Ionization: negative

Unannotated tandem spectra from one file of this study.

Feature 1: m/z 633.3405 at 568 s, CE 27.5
[98.335, 31%]
[141.056, 69%]
[281.248, 100%]

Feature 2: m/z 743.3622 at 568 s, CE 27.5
[78.959, 68%]
[155.072, 78%]
[255.233, 100%]

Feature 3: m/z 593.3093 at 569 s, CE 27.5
[101.024, 100%]
[281.248, 30%]

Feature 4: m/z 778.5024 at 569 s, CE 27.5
[68.848, 44%]
[98.335, 42%]
[255.233, 100%]

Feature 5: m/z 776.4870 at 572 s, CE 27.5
[68.910, 40%]
[255.233, 100%]

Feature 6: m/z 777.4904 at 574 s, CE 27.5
[68.806, 100%]

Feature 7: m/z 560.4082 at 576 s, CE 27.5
[78.959, 100%]
[96.970, 32%]
[98.335, 36%]

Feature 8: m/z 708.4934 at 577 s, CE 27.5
[61.988, 100%]
[68.844, 16%]
[98.336, 21%]
[255.233, 18%]

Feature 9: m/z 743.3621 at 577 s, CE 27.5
[78.959, 85%]
[152.996, 60%]
[155.071, 74%]
[241.012, 100%]
[255.233, 92%]

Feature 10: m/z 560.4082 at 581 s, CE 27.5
[68.793, 76%]
[78.959, 100%]

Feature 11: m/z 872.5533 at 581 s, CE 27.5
[68.867, 100%]

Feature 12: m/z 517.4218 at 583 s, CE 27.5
[61.988, 100%]
[98.334, 76%]

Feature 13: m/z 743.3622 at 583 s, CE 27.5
[78.959, 63%]
[155.071, 53%]
[171.102, 56%]
[241.012, 65%]
[255.233, 100%]

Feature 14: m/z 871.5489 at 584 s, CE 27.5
[68.833, 100%]
[98.336, 70%]

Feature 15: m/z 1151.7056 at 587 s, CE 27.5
[87.009, 100%]
[98.333, 84%]

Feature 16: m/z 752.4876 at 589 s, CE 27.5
[98.337, 93%]
[255.233, 100%]

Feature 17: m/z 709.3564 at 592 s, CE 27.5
[61.988, 43%]
[78.959, 46%]
[111.082, 36%]
[152.996, 31%]
[155.071, 100%]
[171.102, 30%]
[241.012, 51%]
[255.233, 83%]

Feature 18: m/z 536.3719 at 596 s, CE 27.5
[98.335, 41%]
[101.024, 100%]
[339.326, 59%]

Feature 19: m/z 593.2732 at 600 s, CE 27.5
[171.103, 89%]
[211.134, 100%]

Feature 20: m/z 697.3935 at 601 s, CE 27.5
[61.988, 63%]
[98.335, 57%]
[171.103, 95%]
[281.248, 100%]

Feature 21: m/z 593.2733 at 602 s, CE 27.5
[98.335, 47%]
[171.103, 100%]
[211.134, 82%]

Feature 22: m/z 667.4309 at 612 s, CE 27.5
[61.988, 100%]
[98.335, 39%]

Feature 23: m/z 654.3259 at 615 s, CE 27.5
[78.959, 36%]
[152.996, 56%]
[255.233, 100%]
[391.225, 24%]

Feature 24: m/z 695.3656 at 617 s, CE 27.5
[78.959, 100%]
[152.996, 76%]

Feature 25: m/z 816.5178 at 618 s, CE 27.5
[98.336, 60%]
[255.233, 100%]

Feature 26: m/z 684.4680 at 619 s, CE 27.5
[61.988, 100%]
[255.232, 46%]

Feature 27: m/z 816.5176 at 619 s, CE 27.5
[98.335, 78%]
[255.233, 100%]

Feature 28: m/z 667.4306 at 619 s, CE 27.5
[61.988, 100%]
[98.337, 38%]
[255.233, 57%]

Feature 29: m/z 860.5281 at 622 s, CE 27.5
[61.988, 53%]
[68.910, 21%]
[78.959, 100%]
[80.963, 21%]
[96.970, 29%]
[152.996, 38%]
[241.012, 64%]
[242.015, 20%]
[243.016, 27%]
[255.233, 76%]
[256.236, 74%]
[257.239, 29%]

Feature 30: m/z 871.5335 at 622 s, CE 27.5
[78.959, 75%]
[98.334, 100%]

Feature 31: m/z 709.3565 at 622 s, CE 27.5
[61.988, 39%]
[78.959, 55%]
[111.082, 31%]
[152.996, 31%]
[155.071, 100%]
[171.102, 46%]
[241.012, 50%]
[255.233, 78%]

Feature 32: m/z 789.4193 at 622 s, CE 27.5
[69.034, 19%]
[78.959, 86%]
[96.969, 16%]
[152.996, 34%]
[223.001, 15%]
[235.133, 21%]
[241.012, 79%]
[255.233, 100%]

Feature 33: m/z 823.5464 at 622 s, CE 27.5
[78.959, 79%]
[96.970, 25%]
[152.996, 38%]
[241.012, 77%]
[255.233, 100%]
[281.248, 30%]

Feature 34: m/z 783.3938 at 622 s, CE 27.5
[69.003, 55%]
[78.959, 88%]
[152.996, 60%]
[241.012, 62%]
[255.233, 100%]

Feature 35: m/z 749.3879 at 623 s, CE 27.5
[61.988, 14%]
[78.959, 61%]
[151.113, 22%]
[152.996, 38%]
[177.092, 29%]
[195.103, 53%]
[223.001, 15%]
[241.012, 76%]
[255.233, 100%]

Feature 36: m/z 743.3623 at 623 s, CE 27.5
[61.988, 27%]
[78.959, 88%]
[96.970, 26%]
[111.082, 28%]
[127.077, 45%]
[152.996, 48%]
[155.071, 89%]
[171.103, 32%]
[223.001, 28%]
[241.012, 87%]
[255.233, 100%]
[297.036, 27%]

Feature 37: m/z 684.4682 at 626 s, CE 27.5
[61.988, 100%]
[98.335, 59%]
[152.996, 52%]

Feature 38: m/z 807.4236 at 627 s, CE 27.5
[78.959, 49%]
[96.970, 7%]
[152.996, 62%]
[153.999, 6%]
[255.233, 100%]
[256.236, 56%]
[391.225, 13%]
[392.229, 7%]
[409.235, 5%]
[410.238, 4%]

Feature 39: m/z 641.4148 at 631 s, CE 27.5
[61.988, 100%]
[98.336, 21%]

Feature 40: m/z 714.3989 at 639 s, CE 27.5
[78.959, 36%]
[152.996, 56%]
[255.233, 100%]
